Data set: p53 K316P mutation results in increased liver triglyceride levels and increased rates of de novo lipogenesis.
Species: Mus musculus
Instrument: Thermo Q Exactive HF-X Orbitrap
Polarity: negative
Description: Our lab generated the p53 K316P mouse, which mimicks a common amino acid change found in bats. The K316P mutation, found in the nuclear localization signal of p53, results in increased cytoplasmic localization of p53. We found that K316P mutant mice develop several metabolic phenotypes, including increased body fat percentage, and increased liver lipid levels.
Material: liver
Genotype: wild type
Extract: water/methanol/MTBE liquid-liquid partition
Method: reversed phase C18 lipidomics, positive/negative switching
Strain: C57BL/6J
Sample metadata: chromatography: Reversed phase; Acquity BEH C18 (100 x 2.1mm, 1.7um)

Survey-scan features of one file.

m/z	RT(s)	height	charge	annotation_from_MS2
756.5920	712	3.0e6	1
848.6537	712	2.9e6	-
1686.3112	713	5.7e6	1
664.5900	714	2.0e7	1
772.5884	714	1.7e7	1
618.5843	714	1.2e7	1
638.5743	714	1.2e7	1
592.5687	714	7.4e6	1
822.6020	714	5.4e6	1	PE 42:4, C47H86NO8P [M-H]-
1559.2449	714	2.4e6	1
799.6086	714	1.6e6	-
854.6744	715	2.0e7	1
808.6690	715	2.0e7	1
806.6101	715	1.8e6	1
654.5614	715	1.5e6	1
1641.3386	715	1.5e6	1
844.6454	717	2.8e6	1
746.5714	717	1.5e6	-
782.6533	719	4.9e7	1
828.6592	719	4.8e7	1
818.6304	719	1.1e7	1
896.6454	719	4.9e6	1
620.6000	719	2.4e6	1
798.6040	721	2.9e6	-
800.6739	721	2.5e6	1
877.7029	723	7.2e6	1
834.6797	723	5.2e6	1
817.6822	723	4.1e6	1
871.6930	723	2.9e6	1
664.6260	723	1.9e6	1
811.6712	723	1.9e6	1
774.6586	725	3.3e6	-
637.5899	726	6.4e6	-
678.6054	726	6.1e6	1
632.5999	726	3.9e6	1
845.6771	727	1.7e8	1
785.6557	727	9.8e7	1
1646.3546	727	1.3e7	1
913.6643	727	9.3e6	1
1714.3415	727	3.4e6	1
726.5602	727	2.3e6	1
638.6132	727	2.3e6	1
862.6670	727	2.2e6	1
684.6157	727	1.7e6	1
835.6484	729	3.1e6	1
652.5899	730	8.2e6	1
606.5843	730	5.3e6	1	C39H77NO3 [M-H]-
642.5610	730	1.6e6	1
806.6089	731	1.7e6	-
828.6958	733	1.8e6	1
842.6745	735	1.1e7	1
796.6689	735	1.1e7	1
938.6872	735	2.3e6	1
833.6470	735	1.8e6	1
888.6713	735	1.6e6	1
885.7092	740	1.7e6	1	SM 44:2;O2, C49H97N2O6P [M+HCOO]-
848.6964	740	1.6e6	1
682.5925	741	3.9e6	-
692.6213	742	1.2e8	1
646.6158	742	6.5e7	1
927.6804	742	1.3e7	1
849.6633	742	3.6e6	1
390.3747	742	2.8e6	-
914.6870	742	2.7e6	1	C50H96NO8P [M+HCOO]-
760.6088	742	2.6e6	1
876.6831	742	2.6e6	1
826.6808	742	2.3e6	1
1664.3585	742	1.5e6	1
859.6929	744	3.8e8	1
799.6716	744	2.2e8	1
1674.3861	744	4.1e7	1
1742.3721	744	6.3e6	1
801.6253	744	1.6e6	1
666.6054	746	1.5e8	1
620.5996	746	8.9e7	1
364.3591	746	3.0e6	1
734.5935	746	2.4e6	1
1028.7711	746	2.1e6	1
995.6670	746	1.7e6	-
656.5768	748	9.6e6	1
683.5961	748	2.8e6	-
856.6906	750	2.8e7	1
810.6849	750	2.5e7	1
846.6612	752	6.5e6	1
924.6776	752	2.3e6	1
695.6401	753	1.7e6	-
862.7120	754	4.0e6	-
802.6905	754	2.5e6	1
265.1483	756	3.8e6	1
293.1796	756	1.5e6	-
813.6880	757	6.0e6	1
668.6215	757	5.7e6	1
658.5948	757	3.8e6	1
666.6423	757	3.5e6	1	C42H85NO4 [M-H]-
622.6155	757	3.1e6	1
702.6191	757	2.2e6	1
873.7101	758	8.9e6	1
712.6482	758	2.1e6	1
680.6211	761	3.0e7	1
634.6156	761	1.8e7	1	C41H81NO3 [M-H]-
670.5926	761	1.0e7	1
697.6115	761	2.7e6	1
887.7239	772	2.2e6	1
827.7030	772	1.5e6	1
794.6229	773	2.8e6	1
793.5547	775	1.9e6	1
694.6365	776	1.0e8	1
648.6310	776	5.8e7	1	C42H82NO3-
684.6078	776	1.6e7	1
711.6269	776	2.9e6	1
1351.1798	776	2.7e6	1
392.3904	776	2.6e6	1
762.6236	776	2.0e6	1
1419.9350	780	5.1e6	1
1445.9511	783	4.1e7	1
1467.9319	783	8.7e6	1
1535.9214	783	2.1e6	1
1495.9664	784	3.0e7	1
1517.9482	786	6.1e6	1
696.6519	786	3.2e6	1
650.6461	786	1.6e6	1
1433.9514	788	2.7e6	1
1520.9629	790	2.2e6	1
708.6524	790	1.8e6	1
1498.9811	791	8.8e6	-
1493.9480	791	8.2e6	1
1561.9373	791	1.6e6	1
1471.9641	793	3.8e7	1
1443.9331	793	9.9e6	1
1511.9235	793	1.6e6	-
1421.9505	794	8.1e7	1
1395.9331	794	8.5e6	1
1447.9670	797	7.5e8	1
723.4798	797	1.5e7	2
1546.8855	797	1.5e6	1
302.2215	798	1.8e6	-
1469.9470	799	2.7e7	1
1485.9177	799	2.7e6	1
218.7375	799	1.7e6	-
1473.9810	802	7.6e7	1
541.0860	802	1.6e6	-
1495.9632	803	8.7e6	1
1523.9944	803	2.8e6	1
1435.9667	805	5.0e6	1
1537.9346	805	3.1e6	1
1461.9828	806	2.1e6	1
736.4878	807	1.6e6	2
1500.9969	809	5.2e6	-
1521.9772	809	1.6e6	1
1445.9486	810	6.2e6	1
1397.9491	811	7.0e6	1
1423.9663	813	3.5e7	1
1471.9630	813	2.8e7	1
724.4875	813	5.0e6	2
1539.9499	813	2.6e6	1
1487.9347	813	2.3e6	1
1449.9827	814	3.0e8	1
1475.9972	815	1.1e8	1
1497.9787	817	1.4e7	1
1502.0112	818	7.2e6	1
737.4959	818	3.3e6	-
1565.9644	818	2.0e6	1
1437.9816	822	2.0e6	1
1463.9995	823	2.5e6	1
737.9975	823	2.5e6	-
725.4959	830	1.1e7	2
738.5039	830	6.7e6	2
1451.9981	832	5.9e7	1
712.4884	832	3.2e6	2
1478.0132	833	4.2e7	1
1425.9828	833	2.7e7	1
1473.9796	833	1.2e7	1
1499.9950	833	8.8e6	1
1399.9665	833	6.6e6	1
1504.0285	833	6.2e6	1
1421.9488	834	1.9e6	1
713.4961	848	3.4e6	2
726.5032	848	1.9e6	2
1427.9981	849	8.5e6	1
1455.0172	849	4.8e6	1
1481.0323	849	3.1e6	1
700.4884	849	2.1e6	2
1401.9823	851	6.9e6	1
1423.9642	852	1.9e6	1
1095.9064	856	1.7e6	1
1069.8909	859	2.1e6	1
1403.9968	863	2.4e6	1
1123.9382	874	2.3e6	1
1097.9229	876	5.5e6	1
1037.9017	876	1.7e6	1
265.1482	890	3.0e6	-
1125.9542	894	2.3e6	1
932.8675	895	2.3e6	1
1799.1170	905	1.7e6	1
1486.1669	909	2.8e6	1
1554.2296	929	3.6e6	1
1258.1264	983	2.1e6	1
1326.1891	1010	1.8e6	1
826.5623	1078	1.6e6	-
265.1483	1096	3.4e6	-
